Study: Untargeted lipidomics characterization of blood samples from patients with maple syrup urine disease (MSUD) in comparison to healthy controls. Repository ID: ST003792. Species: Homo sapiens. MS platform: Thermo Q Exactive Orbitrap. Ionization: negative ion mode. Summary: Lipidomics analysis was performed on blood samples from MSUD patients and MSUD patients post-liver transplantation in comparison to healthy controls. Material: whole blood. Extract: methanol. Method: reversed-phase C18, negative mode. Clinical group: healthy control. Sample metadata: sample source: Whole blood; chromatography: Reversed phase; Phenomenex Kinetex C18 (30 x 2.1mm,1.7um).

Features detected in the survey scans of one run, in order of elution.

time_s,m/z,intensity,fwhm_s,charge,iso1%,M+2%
112,250.145,6.5e4,4,-,-,-
112,305.216,4.1e4,7,-,-,-
112,708.374,3.8e4,6,-,-,-
112,578.311,3.8e4,3,-,-,-
112,614.331,2.3e4,2,-,-,-
112,156.980,2.3e4,29,-,-,-
112,546.284,2.3e4,6,-,-,-
112,537.416,1.8e4,2,-,-,-
112,580.326,1.6e4,2,-,-,-
112,1050.533,1.6e4,4,-,-,-
112,433.333,1.4e4,2,-,-,-
112,467.196,9.9e3,2,-,-,-
113,706.430,6.0e4,3,1,38,-
113,388.158,2.5e4,3,-,-,-
113,524.763,2.4e4,6,-,-,-
113,648.388,2.3e4,6,-,-,-
113,159.978,1.6e4,28,-,-,-
113,736.441,1.6e4,6,-,-,-
113,183.065,1.5e4,38,-,-,-
113,255.222,1.4e4,17,-,-,-
113,270.252,1.3e4,15,-,-,-
114,624.316,2.6e5,3,1,31,-
114,566.310,1.4e5,3,-,-,-
114,523.756,3.7e4,3,2,38,-
114,1048.521,1.7e4,3,-,-,-
114,160.973,1.6e4,22,-,-,-
114,550.315,1.5e4,3,-,-,-
114,185.111,1.3e4,49,-,-,-
114,221.121,1.2e4,5,-,-,-
114,713.354,1.5e5,2,1,32,-
114,734.390,7.9e4,4,1,45,19
114,580.279,5.7e4,18,-,-,-
114,983.504,4.7e4,3,-,-,-
114,437.327,3.7e4,8,-,-,-
114,650.368,2.7e4,6,-,-,-
114,704.415,2.7e4,3,-,-,-
114,718.430,2.7e4,5,-,-,-
114,462.261,1.9e4,3,-,-,-
114,711.826,1.8e4,14,-,-,-
114,939.478,1.6e4,2,-,-,-
114,483.252,1.4e4,4,-,-,-
114,138.018,1.3e4,82,-,-,-
114,435.312,1.2e4,7,-,-,-
115,570.342,1.9e5,3,1,36,-
115,720.446,8.8e4,4,1,41,-
115,701.353,6.0e4,2,-,-,-
115,495.273,5.5e4,2,-,-,-
115,666.363,3.0e4,3,-,-,-
115,477.359,2.3e4,13,-,-,-
115,275.202,2.3e4,5,-,-,-
115,489.359,2.2e4,4,-,-,-
115,299.251,2.2e4,8,-,-,-
115,403.195,2.2e4,6,-,-,-
115,712.834,2.2e4,8,-,-,-
115,178.098,1.3e4,5,-,-,-
115,824.472,1.2e4,3,-,-,-
116,1008.525,6.2e4,4,1,59,30
116,664.348,3.7e4,4,1,39,-
116,392.258,3.6e4,6,-,-,-
116,953.493,3.3e4,3,-,-,-
116,985.518,2.1e4,3,-,-,-
116,635.295,1.8e4,5,-,-,-
116,650.405,1.6e4,2,-,-,-
116,506.325,1.5e4,3,-,-,-
116,475.343,1.4e4,3,-,-,-
116,162.048,1.3e4,28,-,-,-
116,515.681,9.9e4,3,2,47,-
116,503.759,8.5e4,4,2,58,-
117,450.263,2.3e5,5,1,23,-
117,751.435,5.5e4,2,-,-,-
117,524.290,5.3e4,1,-,-,-
117,601.285,4.1e4,16,2,74,-
117,887.426,3.5e4,2,-,-,-
117,379.253,2.8e4,2,-,-,-
117,516.766,2.5e4,4,-,-,-
117,676.348,2.0e4,4,-,-,-
117,1034.540,1.4e4,2,-,-,-
117,287.114,1.3e4,5,-,-,-
117,713.839,1.3e4,6,-,-,-
117,355.286,1.2e4,13,-,-,-
117,597.305,2.4e5,2,1,31,-
117,337.206,1.7e5,3,1,17,-
117,904.556,1.1e5,8,1,51,-
117,483.273,5.8e4,2,-,-,-
117,941.456,4.7e4,3,1,62,-
117,468.274,4.3e4,3,-,-,-
117,636.388,3.8e4,2,-,-,-
117,422.328,3.8e4,2,-,-,-
117,606.341,3.4e4,4,-,-,-
117,485.385,2.4e4,2,-,-,-
117,664.383,2.2e4,4,-,-,-
117,760.405,2.1e4,3,-,-,-
117,443.209,1.8e4,2,-,-,-
117,721.839,1.5e4,9,-,-,-
118,592.326,8.1e4,3,-,-,-
118,429.286,6.6e4,6,-,-,-
118,536.300,3.9e4,2,-,-,-
118,762.421,3.7e4,3,-,-,-
118,330.247,3.6e4,2,-,-,-
118,588.778,3.3e4,12,-,-,-
118,281.240,2.2e4,9,-,-,-
118,574.279,1.7e4,8,-,-,-
118,732.445,1.7e4,4,-,-,-
118,329.249,1.5e4,45,-,-,-
118,328.237,1.5e4,50,-,-,-
118,127.039,1.5e4,90,-,-,-
118,843.487,1.3e4,5,-,-,-
118,480.273,2.0e5,3,1,25,-
118,251.202,6.1e4,5,-,-,-
118,611.800,4.1e4,11,-,-,-
118,596.274,3.3e4,13,-,-,-
118,1117.618,3.0e4,3,1,75,-
118,1039.568,2.8e4,2,-,-,-
118,632.321,2.8e4,3,-,-,-
118,803.492,2.7e4,12,-,-,-
118,662.369,2.1e4,3,-,-,-
118,494.289,1.4e5,3,1,26,-
118,283.228,1.2e5,3,-,-,-
118,652.347,7.5e4,5,-,-,-
118,307.195,6.9e4,4,-,-,-
118,285.244,6.8e4,4,-,-,-
119,478.295,2.6e5,4,1,28,-
119,358.242,1.3e5,6,1,23,-
119,408.252,9.6e4,5,-,-,-
119,517.390,6.1e4,3,-,-,-
119,410.268,6.0e4,3,-,-,-
119,678.363,5.5e4,3,-,-,-
119,610.290,5.4e4,23,2,76,-
119,544.267,4.0e4,4,-,-,-
119,583.373,3.7e4,2,-,-,-
119,553.275,1.9e4,6,-,-,-
119,430.290,1.7e4,4,-,-,-
120,325.275,2.6e5,3,1,21,-
120,550.315,1.1e5,3,-,-,-
120,415.264,1.1e5,3,-,-,-
120,466.294,6.7e4,3,-,-,-
120,449.328,6.6e4,3,-,-,-
120,482.289,5.1e4,2,-,-,-
120,626.795,4.7e4,14,2,77,-
120,421.203,4.0e4,4,-,-,-
120,483.369,3.6e4,5,-,-,-
120,535.400,3.2e4,14,-,-,-
120,528.309,1.5e5,2,-,-,-
120,381.232,1.3e5,4,1,20,-
120,594.342,1.0e5,3,-,-,-
120,597.784,9.5e4,13,-,-,-
120,323.259,9.0e4,4,-,-,-
120,588.330,8.6e4,2,-,-,-
120,646.336,7.4e4,4,1,32,-
120,690.363,6.1e4,4,-,-,-
120,551.300,5.2e4,3,-,-,-
120,911.445,5.1e4,3,1,40,-
120,684.351,4.7e4,3,-,-,-
120,136.057,3.9e4,5,-,-,-
120,702.363,2.8e4,4,-,-,-
120,433.236,2.7e4,2,-,-,-
120,622.336,2.3e4,3,-,-,-
120,622.373,2.3e4,4,-,-,-
120,155.070,2.3e4,37,-,-,-
120,561.271,1.8e4,5,-,-,-
120,466.362,1.8e4,10,-,-,-
121,650.404,2.0e5,3,1,39,-
121,593.287,1.2e5,5,2,60,-
121,580.327,1.0e5,3,1,42,-
121,672.353,9.6e4,2,-,-,-
121,509.289,7.9e4,3,-,-,-
121,858.534,7.3e4,2,-,-,-
121,608.357,6.2e4,6,-,-,-
121,720.358,5.5e4,2,-,-,-
121,1043.612,5.3e4,2,-,-,-
121,1107.599,4.7e4,9,-,-,-
121,676.324,4.6e4,3,-,-,-
121,697.358,3.9e4,3,-,-,-
121,144.588,3.8e4,2,-,-,-
121,369.301,3.8e4,7,-,-,-
121,1151.620,3.2e4,8,-,-,-
121,632.357,2.5e4,6,-,-,-
121,569.287,2.3e4,5,-,-,-
121,187.133,2.2e4,10,-,-,-
121,416.310,2.1e4,16,-,-,-
121,612.807,1.9e4,9,-,-,-
121,309.280,1.6e4,19,-,-,-
121,149.008,2.0e5,4,-,-,-
121,510.283,1.7e5,3,1,22,-
121,506.289,1.6e5,3,-,-,-
121,925.462,1.4e5,3,1,50,-
121,603.301,1.0e5,12,2,55,-
121,669.297,9.8e4,2,-,-,-
121,425.258,8.1e4,3,-,-,-
121,611.298,6.4e4,15,1,53,-
121,454.295,5.6e4,2,-,-,-
121,485.267,5.2e4,4,-,-,-
121,572.337,5.0e4,3,-,-,-
121,1149.604,4.5e4,6,-,-,-
121,902.540,3.7e4,9,1,47,-
121,462.228,3.5e4,2,-,-,-
121,451.344,3.5e4,8,-,-,-
121,572.282,3.0e4,8,-,-,-
121,635.800,2.6e4,10,2,82,-
121,981.487,2.6e4,2,-,-,-
121,147.029,2.5e4,17,-,-,-
121,167.037,2.5e4,3,-,-,-
121,212.129,2.1e4,10,-,-,-
121,605.782,2.0e4,11,-,-,-
121,131.070,1.9e4,98,-,-,-
121,688.383,1.7e4,7,-,-,-
122,618.798,2.8e5,3,2,65,-
122,1109.610,1.8e5,7,1,65,55
122,1019.611,1.7e5,3,1,56,-
122,520.304,8.9e4,3,-,-,-
122,313.239,8.1e4,6,-,-,-
122,507.273,8.1e4,4,1,32,-
122,391.286,5.6e4,7,-,-,-
122,166.039,5.2e4,3,-,-,-
122,588.275,4.7e4,8,-,-,-
122,906.569,3.6e4,15,-,-,-
122,1238.602,3.5e4,3,-,-,-
122,372.258,3.4e4,2,-,-,-
122,606.792,2.7e4,7,-,-,-
122,1179.577,2.7e4,9,1,77,-
122,634.792,2.6e4,11,-,-,-
122,806.410,2.6e4,3,-,-,-
122,287.114,2.0e4,5,-,-,-
122,185.111,1.8e4,3,-,-,-
122,172.141,1.8e4,5,-,-,-
123,435.252,2.7e5,5,1,23,-
123,1135.625,2.0e5,4,1,52,-
123,1163.581,1.8e5,4,1,61,37
123,417.211,1.6e5,5,1,28,-
123,598.289,1.3e5,12,2,65,-
123,594.295,1.3e5,9,-,-,-
123,1001.565,8.4e4,2,-,-,-
123,676.420,6.3e4,2,-,-,-
123,600.204,4.7e4,2,-,-,-
123,583.286,4.6e4,4,-,-,-
123,653.302,4.6e4,4,-,-,-
123,620.322,4.3e4,4,-,-,-
123,469.284,4.0e4,2,-,-,-
123,299.202,3.2e4,6,-,-,-
123,367.231,3.0e4,4,-,-,-
123,995.611,3.0e4,5,-,-,-
123,618.245,2.7e4,8,-,-,-
123,590.292,1.9e5,10,2,53,-
123,597.282,1.5e5,14,-,-,-
123,158.938,1.1e5,79,-,-,-
123,558.282,6.9e4,4,-,-,-
123,576.331,6.8e4,3,-,-,-
123,895.450,5.7e4,2,-,-,-
124,1133.611,2.3e5,3,1,56,-
124,485.385,4.5e4,4,-,-,-
124,219.087,3.4e4,19,-,-,-
124,156.980,2.6e4,5,-,-,-
124,927.472,2.5e4,3,-,-,-
124,482.255,2.4e4,6,-,-,-
124,239.096,2.4e4,6,-,-,-
124,285.271,2.2e4,64,-,-,-
124,464.278,1.9e5,3,1,24,-
124,680.379,1.4e5,2,-,-,-
124,628.362,1.2e5,4,-,-,-
124,953.493,8.9e4,3,1,45,-
124,566.347,8.9e4,4,-,-,-
124,692.414,5.9e4,2,-,-,-
124,339.290,5.5e4,11,-,-,-
124,306.077,4.1e4,25,-,-,-
124,1108.599,3.6e4,8,-,-,-
124,217.039,3.5e4,63,-,-,-
124,441.279,3.4e4,2,-,-,-
124,267.233,2.8e4,18,-,-,-
125,205.159,1.8e5,4,1,15,-
125,415.322,1.5e5,2,-,-,-
125,478.295,1.4e5,2,-,-,-
125,398.328,8.8e4,3,-,-,-
125,594.797,8.7e4,9,-,-,-
125,561.290,8.4e4,4,2,47,-
125,239.201,7.4e4,9,-,-,-
125,414.359,7.4e4,3,-,-,-
125,309.205,6.5e4,3,-,-,-
125,583.298,5.5e4,8,-,-,-
125,648.353,4.7e4,8,-,-,-
125,221.066,4.2e4,78,-,-,-
125,384.258,4.0e4,6,-,-,-
125,554.286,2.8e4,3,-,-,-
125,255.219,2.8e4,22,-,-,-
125,554.227,2.3e4,5,-,-,-
126,595.304,2.6e5,7,2,65,-
126,395.257,1.4e5,3,-,-,-
126,393.241,8.6e4,3,-,-,-
126,351.221,6.4e4,2,-,-,-
126,453.359,4.7e4,4,-,-,-
126,617.245,4.2e4,15,-,-,-
126,1115.602,4.1e4,2,-,-,-
126,293.213,3.9e4,10,-,-,-
126,790.416,3.6e4,5,-,-,-
126,452.746,2.1e4,3,-,-,-
126,257.139,2.0e4,18,-,-,-
126,511.400,1.5e5,4,1,37,-
126,535.304,8.0e4,4,1,37,-
126,682.358,5.5e4,3,-,-,-
126,447.312,5.2e4,4,-,-,-
126,489.358,4.9e4,5,-,-,-
126,722.389,4.6e4,8,-,-,-
126,443.317,4.1e4,4,-,-,-
126,537.771,3.3e4,2,-,-,-
126,566.283,3.1e4,10,-,-,-
126,553.274,2.3e4,5,-,-,-
126,287.994,2.3e4,12,-,-,-
126,768.396,2.1e4,2,-,-,-
126,160.973,1.8e4,9,-,-,-
127,1119.634,2.2e5,6,1,63,-
127,622.372,2.0e5,3,1,39,-
127,321.211,1.8e5,3,-,-,-
127,1091.561,1.7e5,3,1,57,-
127,694.394,1.0e5,3,1,33,-
127,690.436,9.1e4,4,1,47,-
127,434.268,8.1e4,4,-,-,-
127,545.277,7.5e4,7,2,44,-
127,745.468,4.3e4,7,-,-,-
127,752.399,3.7e4,5,-,-,-
127,738.383,3.7e4,4,-,-,-
127,586.369,3.1e4,4,-,-,-
127,437.291,3.0e4,43,-,-,-
127,1191.613,2.9e4,12,-,-,-
127,933.518,2.5e4,3,1,93,-
127,157.050,2.1e4,21,-,-,-
127,159.978,1.9e4,5,-,-,-
128,419.317,5.8e4,10,-,-,-
128,804.503,5.2e4,15,-,-,-
128,436.283,5.2e4,3,-,-,-
128,638.330,5.2e4,3,-,-,-
128,617.745,3.9e4,5,-,-,-
128,372.258,3.6e4,2,-,-,-
128,243.124,3.2e4,13,-,-,-
128,132.866,2.2e4,6,-,-,-
128,636.388,1.9e5,3,-,-,-
128,530.302,1.8e5,5,-,-,-
128,648.388,1.5e5,4,1,47,-
128,652.348,1.1e5,3,-,-,-
128,353.216,7.9e4,6,-,-,-
128,670.358,6.1e4,3,-,-,-
128,734.389,4.7e4,10,-,-,-
128,173.081,4.0e4,23,-,-,-
128,273.134,3.6e4,17,-,-,-
128,674.368,3.3e4,7,-,-,-
128,241.108,3.1e4,11,-,-,-
128,760.404,2.9e4,6,-,-,-
128,171.065,2.3e4,8,-,-,-
129,556.327,2.0e5,4,-,-,-
129,138.587,1.6e5,3,-,-,-
129,584.357,1.6e5,5,1,60,-
129,422.268,1.4e5,6,-,-,-
129,573.289,9.6e4,10,2,86,-
129,592.301,4.6e4,4,-,-,-
129,907.506,4.6e4,5,-,-,-
129,708.408,4.4e4,7,-,-,-
129,265.217,3.7e4,4,-,-,-
129,165.018,3.2e4,23,-,-,-
129,418.326,2.9e4,59,-,-,-
129,574.316,2.8e4,6,-,-,-
129,212.979,2.6e4,59,-,-,-
129,670.394,2.2e5,3,-,-,-
129,538.288,1.5e5,4,2,51,-
129,930.499,1.0e5,8,1,58,-
129,606.289,8.8e4,4,-,-,-
129,465.359,8.2e4,20,-,-,-
129,626.331,7.3e4,4,-,-,-
129,185.081,7.1e4,70,-,-,-
129,1117.571,6.9e4,13,1,75,-
129,710.389,6.7e4,4,-,-,-
129,678.363,6.1e4,7,-,-,-
129,199.097,5.3e4,25,-,-,-
129,762.418,4.9e4,5,-,-,-
129,664.348,4.4e4,4,-,-,-
129,241.181,4.2e4,26,-,-,-
129,606.342,4.1e4,8,-,-,-
129,227.092,3.5e4,22,-,-,-
129,743.451,3.5e4,12,-,-,-
129,235.979,3.4e4,109,-,-,-
129,221.081,3.3e4,27,-,-,-
129,172.105,3.1e4,5,-,-,-
129,387.026,3.0e4,8,-,-,-
129,217.108,2.9e4,21,-,-,-
129,153.091,2.5e4,12,-,-,-
130,134.893,2.5e5,4,-,-,-
130,538.315,2.4e5,3,-,-,-
130,1051.565,2.2e5,4,1,48,17
130,594.342,1.7e5,4,-,-,-
130,460.283,1.1e5,3,-,-,-
130,638.369,1.0e5,6,-,-,-
130,136.890,9.5e4,3,-,-,-
130,666.363,8.3e4,6,-,-,-
130,517.389,6.9e4,4,-,-,-
130,712.406,6.1e4,4,-,-,-
130,301.166,2.7e4,5,-,-,-
130,315.182,2.7e4,9,-,-,-
130,716.377,2.5e4,4,-,-,-
131,534.281,2.8e5,4,-,-,-
131,668.378,1.7e5,2,-,-,-
131,697.357,1.4e5,4,1,45,-
131,568.326,9.0e4,4,-,-,-
131,858.477,4.8e4,14,-,-,-
